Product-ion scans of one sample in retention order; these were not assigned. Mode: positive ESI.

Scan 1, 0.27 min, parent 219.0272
- INTENSE (>50%): 219.029
- MODERATE (10-50%): 104.069, 116.071, 172.100, 200.043, 209.047
- FAINT (<10%): 103.037, 111.032, 135.010, 156.102, 160.102, 162.040, 163.059, 192.013, 197.994, 200.023, 202.074, 204.090

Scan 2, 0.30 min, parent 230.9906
- INTENSE (>50%): 230.991
- MODERATE (10-50%): 127.033, 142.086, 171.077, 176.046, 185.036, 189.006, 196.011, 212.006, 214.064, 221.014, 229.088, 229.158
- FAINT (<10%): 158.995, 165.994, 175.021, 186.046, 212.105

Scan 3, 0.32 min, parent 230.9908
- INTENSE (>50%): 229.088, 229.158, 230.990
- MODERATE (10-50%): 142.091, 144.010, 157.990, 160.047, 171.042, 174.065, 175.038, 176.045, 182.037, 187.199, 203.027, 212.010, 212.991, 215.067, 222.257

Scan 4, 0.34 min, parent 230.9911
- INTENSE (>50%): 175.043, 188.043, 229.089, 230.991
- MODERATE (10-50%): 130.137, 143.012, 158.069, 159.045, 168.004, 176.042, 186.061, 200.052, 203.062, 213.055, 214.062, 215.073, 219.024, 229.161

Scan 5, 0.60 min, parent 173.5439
- INTENSE (>50%): 171.043
- MODERATE (10-50%): 162.035
- FAINT (<10%): 132.002, 137.033, 138.951, 150.017, 161.066, 162.186, 172.042

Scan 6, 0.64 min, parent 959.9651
- INTENSE (>50%): 959.966
- MODERATE (10-50%): 790.041, 922.017
- FAINT (<10%): 291.939, 340.923, 375.156, 616.345, 630.831, 652.021, 678.313, 727.780, 743.456, 803.875, 854.643, 856.876, 867.047, 920.144, 921.920

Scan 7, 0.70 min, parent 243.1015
- INTENSE (>50%): 243.099
- MODERATE (10-50%): 131.045, 183.079, 189.053, 190.062, 193.924, 200.083, 201.054, 202.061, 209.072
- FAINT (<10%): 119.077, 132.053, 159.056, 187.041, 208.931, 229.090, 230.955, 237.939

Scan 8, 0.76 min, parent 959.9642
- INTENSE (>50%): 922.012, 959.966
- MODERATE (10-50%): 300.938, 303.108, 381.032, 550.745, 565.964, 653.616, 689.411, 789.996, 812.075, 839.830, 862.303, 870.637, 891.047, 918.746
- FAINT (<10%): 212.910, 574.725

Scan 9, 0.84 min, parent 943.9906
- INTENSE (>50%): 943.991
- MODERATE (10-50%): 680.381
- FAINT (<10%): 133.102, 268.102, 274.933, 538.643, 633.124, 662.170, 699.200, 735.619, 751.172, 760.663, 769.078, 791.323, 793.135, 793.465, 850.894, 900.331

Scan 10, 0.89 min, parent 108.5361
- INTENSE (>50%): 98.511
- MODERATE (10-50%): 106.520

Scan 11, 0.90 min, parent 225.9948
- INTENSE (>50%): 175.041, 184.964
- MODERATE (10-50%): 131.051, 156.973, 160.054, 161.980, 167.086, 173.065, 176.045, 176.982, 187.041, 195.010, 198.074, 207.986, 211.067, 214.061, 222.005, 225.997

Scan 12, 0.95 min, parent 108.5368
- INTENSE (>50%): 87.004, 96.009
- MODERATE (10-50%): 77.996, 86.007, 95.030, 97.011
- FAINT (<10%): 85.007, 95.923, 99.016

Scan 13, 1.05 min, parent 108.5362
- INTENSE (>50%): 82.000, 86.006, 96.009, 99.947

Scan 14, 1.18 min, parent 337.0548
- INTENSE (>50%): 337.052
- MODERATE (10-50%): 148.045, 155.080, 294.926
- FAINT (<10%): 119.051, 127.035, 197.089, 210.950, 224.003, 242.914, 255.057, 271.722, 288.984, 303.074, 308.062, 312.944, 321.122, 325.052

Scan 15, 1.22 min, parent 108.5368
- INTENSE (>50%): 98.514
- MODERATE (10-50%): 87.004, 97.513
- FAINT (<10%): 90.526

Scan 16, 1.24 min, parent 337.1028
- INTENSE (>50%): 147.043, 337.098
- MODERATE (10-50%): 91.054, 119.046, 122.031, 155.069, 160.060, 186.064, 209.070, 214.052, 229.091, 257.010, 258.097, 268.173, 275.051, 299.129, 301.853
- FAINT (<10%): 288.059

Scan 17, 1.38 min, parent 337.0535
- INTENSE (>50%): 337.054
- MODERATE (10-50%): 147.044
- FAINT (<10%): 81.070, 98.861, 105.033, 146.068, 162.983, 179.004, 187.021, 206.992, 216.020, 235.917, 248.954, 276.085, 284.058, 301.073, 312.942, 335.076

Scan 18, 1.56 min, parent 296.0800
- INTENSE (>50%): 163.039, 273.063
- MODERATE (10-50%): 264.056
- FAINT (<10%): 85.029, 98.976, 110.975, 164.041, 183.042, 189.009, 203.025, 219.021, 237.029, 255.052, 274.061, 291.036

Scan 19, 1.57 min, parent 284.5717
- INTENSE (>50%): 163.039, 273.063
- MODERATE (10-50%): 164.041, 273.026
- FAINT (<10%): 85.031, 143.061, 170.021, 203.028, 204.986, 218.996, 219.019, 221.037, 237.027, 239.094, 245.037, 252.980, 264.056, 279.026

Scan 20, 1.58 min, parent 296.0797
- INTENSE (>50%): 163.039, 273.063
- MODERATE (10-50%): 105.033, 164.044, 203.026, 219.014, 291.045
- FAINT (<10%): 119.046, 143.006, 170.026, 177.005, 189.011, 192.044, 212.039, 237.016, 237.054, 264.059, 285.075

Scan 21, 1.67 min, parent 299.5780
- INTENSE (>50%): 193.049, 279.064
- MODERATE (10-50%): 85.031, 215.044, 251.996, 270.051, 288.074
- FAINT (<10%): 133.030, 175.041, 176.024, 209.992, 220.992, 231.103, 235.949, 237.037, 239.979, 269.038, 297.016

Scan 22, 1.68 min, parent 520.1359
- INTENSE (>50%): 193.050
- MODERATE (10-50%): 194.053, 331.101, 355.104, 520.136
- FAINT (<10%): 85.028, 178.026, 215.033, 356.107, 501.158

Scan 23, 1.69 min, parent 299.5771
- INTENSE (>50%): 193.052, 279.065
- MODERATE (10-50%): 124.990, 133.030, 176.044, 177.010, 201.003, 203.021, 207.044, 215.034, 232.993, 246.091, 288.073, 289.073
- FAINT (<10%): 175.039, 179.026, 237.027, 270.055

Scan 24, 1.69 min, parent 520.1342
- INTENSE (>50%): 193.049
- MODERATE (10-50%): 177.059, 194.056, 331.100, 355.103, 356.105, 520.137
- FAINT (<10%): 215.035, 279.066, 375.085, 501.157, 507.487

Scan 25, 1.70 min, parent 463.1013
- INTENSE (>50%): 177.056
- MODERATE (10-50%): 85.031, 96.867, 129.056, 145.030, 147.064, 178.060, 219.020, 229.085, 233.042, 267.125, 291.023, 296.072, 303.127, 335.061, 343.404, 386.104, 443.057

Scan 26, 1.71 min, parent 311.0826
- INTENSE (>50%): 279.063
- MODERATE (10-50%): 105.034, 127.042, 129.055, 177.053, 185.018, 193.049, 237.028, 264.054, 270.009, 270.050, 279.015, 286.096, 288.079, 297.074, 299.903, 309.085
- FAINT (<10%): 223.047

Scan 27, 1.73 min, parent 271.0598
- INTENSE (>50%): 91.054
- MODERATE (10-50%): 88.038, 134.045, 192.036, 212.039, 228.032, 246.043, 264.059, 265.056, 271.063
- FAINT (<10%): 159.119, 162.023, 190.000, 211.027, 221.047, 222.049, 229.090, 252.080

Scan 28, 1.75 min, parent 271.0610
- INTENSE (>50%): 91.054, 134.047, 246.044, 264.053, 271.064
- MODERATE (10-50%): 88.039, 111.046, 116.033, 147.063, 175.046, 180.991, 185.041, 203.178, 210.044, 229.044, 232.059, 234.989, 252.084

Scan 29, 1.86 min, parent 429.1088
- INTENSE (>50%): 271.121, 315.114
- MODERATE (10-50%): 161.132, 179.041, 217.092, 235.102, 253.114, 297.116, 333.125, 401.111
- FAINT (<10%): 121.068, 134.065, 236.109, 241.047, 279.089, 297.067, 313.130, 343.112

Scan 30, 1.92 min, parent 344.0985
- INTENSE (>50%): 134.060
- MODERATE (10-50%): 135.063, 344.098

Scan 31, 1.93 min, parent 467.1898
- INTENSE (>50%): 467.189
- MODERATE (10-50%): 289.051
- FAINT (<10%): 99.081, 153.078, 161.135, 185.035, 203.054, 204.058, 211.040, 245.065, 252.028, 265.072, 271.040, 290.056, 294.126, 415.158, 464.195, 465.099

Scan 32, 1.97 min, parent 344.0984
- INTENSE (>50%): 134.058
- MODERATE (10-50%): 105.071, 106.065, 116.047, 118.078, 134.023, 143.006, 180.014, 189.018, 207.062, 223.116, 229.089, 243.174, 247.082, 311.149, 326.115, 342.100, 344.099

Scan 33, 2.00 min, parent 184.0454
- INTENSE (>50%): 159.970
- MODERATE (10-50%): 97.968, 113.964, 124.971, 131.974, 133.978, 141.959, 142.987, 156.018, 161.188, 162.979, 169.050, 170.039, 172.968, 173.963, 177.977, 178.048, 184.044

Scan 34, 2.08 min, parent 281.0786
- INTENSE (>50%): 281.075
- MODERATE (10-50%): 126.089, 141.967, 171.036, 194.979, 196.104, 214.995, 228.076, 234.966, 237.096, 239.070, 261.059, 263.064, 269.892, 279.193
- FAINT (<10%): 164.983, 192.087, 239.006

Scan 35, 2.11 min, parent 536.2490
- INTENSE (>50%): 536.250
- MODERATE (10-50%): 121.031, 152.107, 223.098, 367.137
- FAINT (<10%): 103.053, 121.065, 224.097, 229.097, 259.104, 281.050, 281.084, 309.100, 363.068, 368.141, 371.089, 385.152, 520.218

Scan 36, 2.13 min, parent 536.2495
- INTENSE (>50%): 536.249
- MODERATE (10-50%): 121.027, 152.106, 223.098
- FAINT (<10%): 121.065, 163.042, 175.035, 207.064, 217.939, 224.101, 225.111, 259.098, 265.070, 281.084, 367.145, 385.143, 410.087, 519.503

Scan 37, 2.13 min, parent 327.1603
- INTENSE (>50%): 327.163
- MODERATE (10-50%): 238.109, 239.069, 240.073, 255.068, 271.101, 285.110, 297.110
- FAINT (<10%): 155.103, 183.085, 203.068, 229.051, 241.050, 242.104, 259.095, 275.975, 299.907, 323.080

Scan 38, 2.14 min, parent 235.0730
- INTENSE (>50%): 171.048, 235.072
- MODERATE (10-50%): 85.028, 197.057, 217.120
- FAINT (<10%): 81.032, 86.031, 105.067, 109.104, 119.089, 129.054, 145.103, 147.058, 149.037, 180.060, 199.006, 203.059, 221.057

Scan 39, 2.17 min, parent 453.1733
- INTENSE (>50%): 453.179
- MODERATE (10-50%): 131.049, 162.104, 185.056, 187.003, 201.061, 214.128, 228.084, 247.057, 248.941, 275.995, 277.016, 289.153, 368.885, 406.467, 434.043, 434.142, 451.117

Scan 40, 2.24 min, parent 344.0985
- INTENSE (>50%): 134.058
- MODERATE (10-50%): 241.062, 257.060, 306.138, 344.099
- FAINT (<10%): 106.067, 135.049, 135.064, 143.080, 145.050, 150.096, 223.054, 246.054, 262.081, 288.060, 291.035, 311.081, 321.003

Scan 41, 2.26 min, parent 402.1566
- INTENSE (>50%): 105.032, 240.104
- MODERATE (10-50%): 241.104
- FAINT (<10%): 81.092, 85.028, 86.095, 88.057, 118.063, 147.044, 207.065, 215.004, 229.086, 240.061, 343.688, 349.071, 373.243, 386.226, 400.217

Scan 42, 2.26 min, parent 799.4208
- INTENSE (>50%): 799.423
- MODERATE (10-50%): 237.134
- FAINT (<10%): 122.071, 138.064, 167.123, 177.058, 267.036, 281.078, 313.933, 447.099, 464.263, 501.052, 555.269, 639.588, 668.368, 738.862, 741.706, 782.380

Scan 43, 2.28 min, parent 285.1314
- INTENSE (>50%): 285.135
- MODERATE (10-50%): 135.043, 185.047, 227.055, 258.071, 269.064
- FAINT (<10%): 181.089, 204.088, 221.036, 243.059, 243.905, 244.935, 255.076, 258.039, 267.088, 272.920, 273.079, 281.055

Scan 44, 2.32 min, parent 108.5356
- INTENSE (>50%): 98.512
- MODERATE (10-50%): 77.997, 87.006, 89.509, 96.011
- FAINT (<10%): 86.507

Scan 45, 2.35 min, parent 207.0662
- INTENSE (>50%): 207.069
- MODERATE (10-50%): 125.988, 143.997, 147.035, 175.042, 184.948
- FAINT (<10%): 149.058, 150.033, 158.986, 162.007, 166.097, 176.037, 176.982, 177.067, 179.075, 181.084, 202.933, 202.973

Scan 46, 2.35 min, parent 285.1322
- INTENSE (>50%): 285.129
- MODERATE (10-50%): 131.051, 161.134, 199.002, 219.014, 220.049, 269.925
- FAINT (<10%): 166.999, 178.958, 193.064, 214.049, 217.046, 227.132, 243.073, 261.053, 262.941, 263.024, 264.073

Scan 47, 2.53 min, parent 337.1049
- INTENSE (>50%): 337.106
- MODERATE (10-50%): 207.062, 312.931
- FAINT (<10%): 111.116, 158.063, 175.041, 177.030, 196.910, 221.025, 240.015, 245.084, 264.103, 289.880, 294.072, 305.091, 313.937, 315.888, 327.014

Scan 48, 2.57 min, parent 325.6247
- INTENSE (>50%): 171.991, 190.003, 273.091, 282.093
- MODERATE (10-50%): 97.030, 97.991, 116.001, 192.080, 201.082, 206.079, 225.079, 227.077, 236.089, 239.074, 261.084, 268.106, 294.099, 314.116

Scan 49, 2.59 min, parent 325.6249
- INTENSE (>50%): 273.089, 282.092
- MODERATE (10-50%): 95.046, 97.023, 97.993, 171.995, 189.999, 201.068, 227.086, 237.078, 239.070, 257.105, 260.096, 261.089, 266.113, 271.093, 285.106, 305.114

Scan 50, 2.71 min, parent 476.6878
- INTENSE (>50%): 476.688
- MODERATE (10-50%): 130.065, 444.686, 445.188
- FAINT (<10%): 147.043, 170.063, 229.079, 251.065, 380.158, 380.664, 395.664, 402.160, 409.681, 431.689, 432.682, 436.179, 445.693, 469.694

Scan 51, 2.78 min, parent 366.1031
- INTENSE (>50%): 325.076, 334.083, 343.086
- MODERATE (10-50%): 153.019, 175.042, 177.054, 207.065, 237.030, 301.072, 303.090
- FAINT (<10%): 85.028, 137.063, 154.023, 203.023, 219.016, 304.086, 327.095, 344.091

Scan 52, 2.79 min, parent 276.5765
- INTENSE (>50%): 175.038, 207.064, 265.082
- MODERATE (10-50%): 85.030, 98.977, 119.047, 147.043, 177.009, 179.026, 201.050, 203.021, 205.051, 208.067, 221.031, 222.045, 234.952, 252.963, 256.057

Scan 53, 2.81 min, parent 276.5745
- INTENSE (>50%): 175.042, 207.066
- MODERATE (10-50%): 124.990, 147.044, 161.014, 177.009, 186.018, 198.932, 208.073, 216.943, 222.051, 234.949, 242.068, 252.964, 256.061, 257.969, 263.030, 265.073

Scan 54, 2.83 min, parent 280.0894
- INTENSE (>50%): 280.091
- MODERATE (10-50%): 111.063, 130.063, 131.086, 144.044, 155.013, 157.110, 163.115, 169.943, 180.030, 216.067, 234.011, 234.957, 237.045, 241.065, 253.011, 259.088, 271.058

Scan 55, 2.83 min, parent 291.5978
- INTENSE (>50%): 280.091
- MODERATE (10-50%): 85.028, 91.054, 251.062, 269.071, 271.073, 272.057, 279.943
- FAINT (<10%): 163.052, 168.052, 177.012, 177.067, 202.050, 250.980, 254.048, 272.966, 273.064, 287.089

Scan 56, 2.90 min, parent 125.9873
- INTENSE (>50%): 84.959
- MODERATE (10-50%): 125.987
- FAINT (<10%): 84.938, 103.973, 120.978

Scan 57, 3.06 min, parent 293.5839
- INTENSE (>50%): 105.033, 224.109
- MODERATE (10-50%): 106.038, 157.005, 173.012, 175.025, 177.006, 191.022, 217.000, 219.024, 237.026, 251.026, 251.068, 253.087, 261.012, 261.037, 275.038, 279.044

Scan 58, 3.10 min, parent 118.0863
- INTENSE (>50%): 118.086
- MODERATE (10-50%): 117.111
- FAINT (<10%): 116.971

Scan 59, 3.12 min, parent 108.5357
- INTENSE (>50%): 96.010
- MODERATE (10-50%): 80.988, 87.005, 95.010, 99.951

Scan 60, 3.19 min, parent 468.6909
- INTENSE (>50%): 468.691
- MODERATE (10-50%): 130.064
- FAINT (<10%): 131.070, 170.061, 203.179, 207.065, 289.062, 304.083, 353.139, 405.166, 454.694, 455.690, 459.687, 460.182, 460.680, 461.688, 466.134, 467.189

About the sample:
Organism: Citrus sinensis
MS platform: maXis 4G
Study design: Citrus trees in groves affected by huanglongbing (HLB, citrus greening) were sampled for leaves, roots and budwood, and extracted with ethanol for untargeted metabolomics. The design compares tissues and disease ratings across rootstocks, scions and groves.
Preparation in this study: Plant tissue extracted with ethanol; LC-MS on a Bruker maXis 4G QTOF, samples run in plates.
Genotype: rootstock: Sour Orange
Material: Roots
Strain: Parson Brown
Hlb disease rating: 4.5
Health: Sick
Project: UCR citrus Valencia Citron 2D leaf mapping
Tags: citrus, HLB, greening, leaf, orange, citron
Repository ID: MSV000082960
